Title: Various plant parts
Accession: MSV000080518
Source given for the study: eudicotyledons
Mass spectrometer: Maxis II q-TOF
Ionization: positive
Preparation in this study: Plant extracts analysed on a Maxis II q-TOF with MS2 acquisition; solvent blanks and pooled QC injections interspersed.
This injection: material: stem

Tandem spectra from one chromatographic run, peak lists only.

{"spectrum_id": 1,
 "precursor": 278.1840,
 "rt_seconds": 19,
 "mz": [84.0800,91.0538,92.9261,105.0701,106.0717,109.0612,117.0696,118.0671,127.9671,129.0669,138.8203,149.0239,149.0415,149.0472,155.0863,178.0743,191.0862,193.1010,193.1258,203.0860,205.0993,205.1236,206.1021,218.1111,218.9615,233.1304,234.1359,262.8075],
 "RelativeIntensity": [5,8,4,25,3,3,30,3,4,10,3,12,8,5,12,6,20,4,3,3,19,6,5,3,12,100,17,4]}

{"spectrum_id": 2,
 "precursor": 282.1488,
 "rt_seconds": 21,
 "mz": [71.0499,73.0270,81.0337,85.0292,85.0652,86.0330,87.0454,91.0401,97.0287,99.0444,103.0430,109.0279,115.0369,127.0381,128.0442,145.0491,146.0534,147.0770,163.0597,164.0660,175.0772,180.0871,193.0851,211.0989,229.1066,230.1081,247.1151,282.1517],
 "RelativeIntensity": [1,2,4,61,13,2,3,7,20,7,1,7,3,39,2,100,6,2,37,2,2,3,1,2,12,2,1,2]}

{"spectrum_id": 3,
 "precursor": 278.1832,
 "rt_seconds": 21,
 "mz": [75.0469,81.0737,84.0828,89.9908,91.0542,97.1232,101.0609,103.0672,105.0697,116.0710,117.0685,122.1058,145.0511,149.0148,155.0893,161.0919,173.1030,179.0902,187.1508,189.0973,190.0914,191.0806,205.0968,217.0489,218.1134,233.1312,234.1349,261.0746],
 "RelativeIntensity": [3,6,10,3,23,3,3,3,34,3,29,3,3,5,7,3,3,6,4,3,3,7,6,7,4,100,9,22]}

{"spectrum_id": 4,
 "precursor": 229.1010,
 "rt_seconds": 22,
 "mz": [83.0509,85.0281,85.0648,91.0538,93.0690,95.0839,97.0258,99.0468,100.0753,111.0449,117.0197,124.0899,127.0373,129.0520,145.0482,150.1120,163.0725,165.0900,167.0341,169.1258,175.0710,193.0880,195.0292,211.0892,211.1255,212.1391,213.0397,213.1557],
 "RelativeIntensity": [20,19,8,17,15,11,25,9,53,12,9,10,11,19,24,14,17,9,28,11,14,21,100,19,15,10,65,9]}

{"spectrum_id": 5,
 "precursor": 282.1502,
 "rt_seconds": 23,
 "mz": [81.0339,85.0297,85.0654,86.0323,87.0444,91.0395,97.0291,99.0444,109.0281,115.0382,127.0388,128.0420,145.0500,146.0535,151.0754,163.0598,164.0638,180.0860,193.0846,211.0950,229.1062,230.1098,247.1169,264.1434,282.1540],
 "RelativeIntensity": [1,42,8,2,3,7,11,4,6,2,27,2,100,7,1,43,3,5,1,3,18,2,2,2,5]}

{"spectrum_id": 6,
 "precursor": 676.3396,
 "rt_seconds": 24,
 "mz": [127.0385,145.0488,161.0944,175.1106,225.1259,241.1575,243.1358,259.1665,271.2047,281.1888,282.1904,283.2036,287.1115,299.1995,300.2020,301.2132,317.2096,318.2136,329.1745,417.2252,443.2410,461.2518,462.2576,479.2623,497.2764,641.3159,642.3220,674.3419],
 "RelativeIntensity": [5,7,5,9,5,10,5,7,20,31,7,7,5,100,23,10,46,8,7,6,10,26,9,18,7,24,9,8]}

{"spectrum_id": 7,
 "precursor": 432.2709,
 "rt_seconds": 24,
 "mz": [87.0457,89.0603,131.0705,133.0859,134.0887,146.0805,163.0600,166.0828,169.1333,175.0959,177.1109,178.1156,221.1372,222.1421,239.1500,265.1628,283.1735,287.1062,309.1884,327.1981,353.2154,371.2253,397.2409,415.2532,416.2565,417.2554,430.1865],
 "RelativeIntensity": [2,24,3,50,3,2,1,1,1,2,34,2,10,1,2,4,3,3,3,4,1,4,1,100,20,4,3]}

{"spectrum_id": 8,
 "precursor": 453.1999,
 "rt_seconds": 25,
 "mz": [89.0623,112.8960,114.8930,122.9223,133.0842,177.1120,186.8270,188.8253,190.9128,303.0824,367.0992,451.1918],
 "RelativeIntensity": [17,51,18,13,29,23,18,22,15,100,16,69]}

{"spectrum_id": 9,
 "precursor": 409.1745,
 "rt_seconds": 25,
 "mz": [89.0595,95.0860,133.0908,137.0957,138.0983,175.1475,176.1493,177.1131,193.1584,194.1609,209.1516,210.1566,211.1676,355.2060,407.1684],
 "RelativeIntensity": [3,4,6,43,4,33,6,5,100,13,4,6,7,5,12]}

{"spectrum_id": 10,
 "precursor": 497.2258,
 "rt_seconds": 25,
 "mz": [133.0870,177.1130,241.1586,271.2041,281.1888,299.2006,300.2025,317.2095,318.2137,495.1515,495.2242,495.2498],
 "RelativeIntensity": [25,22,21,22,34,100,29,97,19,31,79,77]}

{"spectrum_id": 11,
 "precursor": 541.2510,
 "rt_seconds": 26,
 "mz": [89.0597,112.8956,122.9239,133.0873,274.9717,279.1118,539.2800],
 "RelativeIntensity": [14,14,18,23,54,16,100]}

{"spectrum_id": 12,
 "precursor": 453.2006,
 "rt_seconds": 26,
 "mz": [89.0598,112.8960,133.0854,177.1129,188.8249,303.0830,451.1979],
 "RelativeIntensity": [24,23,31,23,18,59,100]}

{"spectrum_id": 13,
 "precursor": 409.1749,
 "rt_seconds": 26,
 "mz": [89.0615,133.0861,137.0957,138.0993,175.1468,176.1488,177.1123,192.1460,193.1582,194.1607,209.1528,210.1554,211.1691,355.2094,407.1737,407.2057],
 "RelativeIntensity": [4,7,43,3,23,5,4,3,100,12,5,5,10,6,13,12]}

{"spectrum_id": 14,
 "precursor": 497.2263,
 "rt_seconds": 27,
 "mz": [89.0613,133.0851,177.1109,241.1586,259.1678,269.1873,271.2057,281.1894,287.1971,299.1998,300.2061,317.2081,318.2162,479.2616,495.1523,495.2219,495.2543],
 "RelativeIntensity": [12,25,13,16,10,9,14,21,10,100,20,75,18,11,15,74,73]}

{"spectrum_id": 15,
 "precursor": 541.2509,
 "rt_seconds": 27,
 "mz": [89.0596,133.0863,177.1102,274.9713,539.2772],
 "RelativeIntensity": [12,18,13,16,100]}

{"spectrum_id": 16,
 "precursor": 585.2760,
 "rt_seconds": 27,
 "mz": [89.0594,133.0867,177.1088,583.3052],
 "RelativeIntensity": [13,17,16,100]}

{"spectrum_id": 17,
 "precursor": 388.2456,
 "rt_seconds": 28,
 "mz": [87.0439,89.0603,90.0642,113.0589,122.9244,123.0800,131.0709,133.0856,134.0883,149.0979,175.0948,177.1114,178.1157,191.1399,195.1236,207.1362,209.1528,221.1363,239.1486,265.1636,283.1723,303.0826,327.1979,353.2137,369.2458,371.2262,372.2295,373.2336],
 "RelativeIntensity": [4,34,2,1,4,1,3,57,5,2,2,38,3,2,1,6,5,8,3,4,6,10,6,1,1,100,16,3]}

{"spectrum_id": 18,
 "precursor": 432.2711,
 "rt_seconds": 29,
 "mz": [87.0443,89.0598,103.0751,131.0704,133.0856,134.0882,147.1004,175.0948,177.1113,178.1165,191.1266,221.1371,222.1389,239.1490,265.1619,283.1730,287.1068,309.1955,327.1978,371.2259,413.2354,413.2714,414.2731,415.2527,416.2547,417.2567,430.1866,430.2619],
 "RelativeIntensity": [4,25,1,3,48,4,2,3,30,3,2,10,1,2,4,3,2,2,5,6,2,4,2,100,22,3,5,4]}

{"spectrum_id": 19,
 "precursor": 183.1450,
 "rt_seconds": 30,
 "mz": [72.0827,73.0853,85.0659,98.9844,141.9592,153.0885,155.0455,156.1383,157.1403,159.9687,183.1480],
 "RelativeIntensity": [48,3,6,1,1,2,1,100,8,1,40]}

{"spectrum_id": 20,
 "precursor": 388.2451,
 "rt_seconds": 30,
 "mz": [87.0446,89.0600,103.0746,113.0591,131.0715,133.0854,134.0887,147.1007,149.0213,175.0936,177.1112,178.1147,191.1361,207.1370,209.1504,219.1271,221.1376,239.1420,265.1613,283.1764,303.0818,327.1985,353.2179,369.2455,371.2269,372.2286,373.2301,386.2383],
 "RelativeIntensity": [3,27,2,2,2,51,4,2,2,2,37,3,2,7,5,2,8,2,3,5,2,6,2,2,100,19,4,3]}

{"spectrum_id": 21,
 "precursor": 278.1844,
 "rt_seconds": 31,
 "mz": [84.0814,91.0548,105.0697,106.0727,117.0695,118.0729,129.0686,141.0677,155.0851,178.0767,179.0844,191.0846,192.0891,193.0996,204.0916,205.1000,218.1083,233.1320,234.1347],
 "RelativeIntensity": [6,25,29,2,33,3,4,2,13,4,7,20,3,3,2,8,7,100,16]}

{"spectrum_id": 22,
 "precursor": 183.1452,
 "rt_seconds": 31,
 "mz": [72.0824,73.0851,85.0656,156.1381,157.1410,183.1488],
 "RelativeIntensity": [45,2,4,100,8,37]}

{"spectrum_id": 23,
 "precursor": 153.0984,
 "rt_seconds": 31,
 "mz": [72.0555,72.0818,73.0851,83.0512,111.0780,111.1010,112.0842,126.0903,127.0922,128.1026,135.0822,153.0945],
 "RelativeIntensity": [1,36,2,1,1,1,2,100,12,1,2,18]}

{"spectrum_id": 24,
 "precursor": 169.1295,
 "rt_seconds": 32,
 "mz": [71.0490,71.8864,72.0821,73.0852,82.0466,85.0647,93.0680,100.0756,100.0960,101.0818,108.9782,109.0650,110.0661,123.0831,124.0804,126.0428,126.0906,127.0141,127.0747,142.1217,143.1225,149.8353,151.0708,151.1058,152.0711,152.1069,153.1004,169.1329],
 "RelativeIntensity": [3,2,24,2,1,1,2,28,1,4,1,6,1,2,3,1,95,2,3,100,10,1,4,1,2,3,48,88]}

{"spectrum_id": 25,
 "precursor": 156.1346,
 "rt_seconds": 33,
 "mz": [69.9379,70.9607,71.0964,72.0826,73.0851,83.0508,111.0675,112.0775,127.9087,140.1458,141.0945],
 "RelativeIntensity": [1,1,1,100,5,1,1,1,1,15,1]}

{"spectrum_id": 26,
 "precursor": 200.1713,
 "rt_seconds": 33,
 "mz": [72.0823,73.0860,85.0648,156.1380,157.1404,183.1489,184.1511],
 "RelativeIntensity": [24,1,2,95,9,100,12]}

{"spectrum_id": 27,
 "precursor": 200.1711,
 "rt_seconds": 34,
 "mz": [72.0824,73.0855,85.0660,156.1380,157.1403,183.1485,184.1513],
 "RelativeIntensity": [24,1,1,91,10,100,12]}

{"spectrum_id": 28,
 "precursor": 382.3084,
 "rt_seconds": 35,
 "mz": [72.0824,156.1377,157.1413,183.1489,184.1514,200.1745],
 "RelativeIntensity": [3,20,2,100,13,1]}

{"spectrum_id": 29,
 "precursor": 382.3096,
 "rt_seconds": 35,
 "mz": [72.0824,156.1378,157.1400,183.1491,184.1515,200.1750],
 "RelativeIntensity": [3,21,2,100,13,1]}

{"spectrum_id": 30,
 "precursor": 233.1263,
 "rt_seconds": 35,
 "mz": [91.0533,91.0696,92.0570,103.0572,105.0688,111.0441,117.0685,118.0726,129.0510,141.0685,141.0885,155.0815,155.1034,156.0890,159.0768,173.0792,173.1128,178.0737,179.0893,191.0863,197.1127,199.0992,204.0862,205.0997,215.1238,217.1065,217.1593,218.1108],
 "RelativeIntensity": [8,4,4,2,10,10,14,3,3,2,2,9,4,2,2,29,3,2,4,7,2,5,2,9,3,100,10,2]}
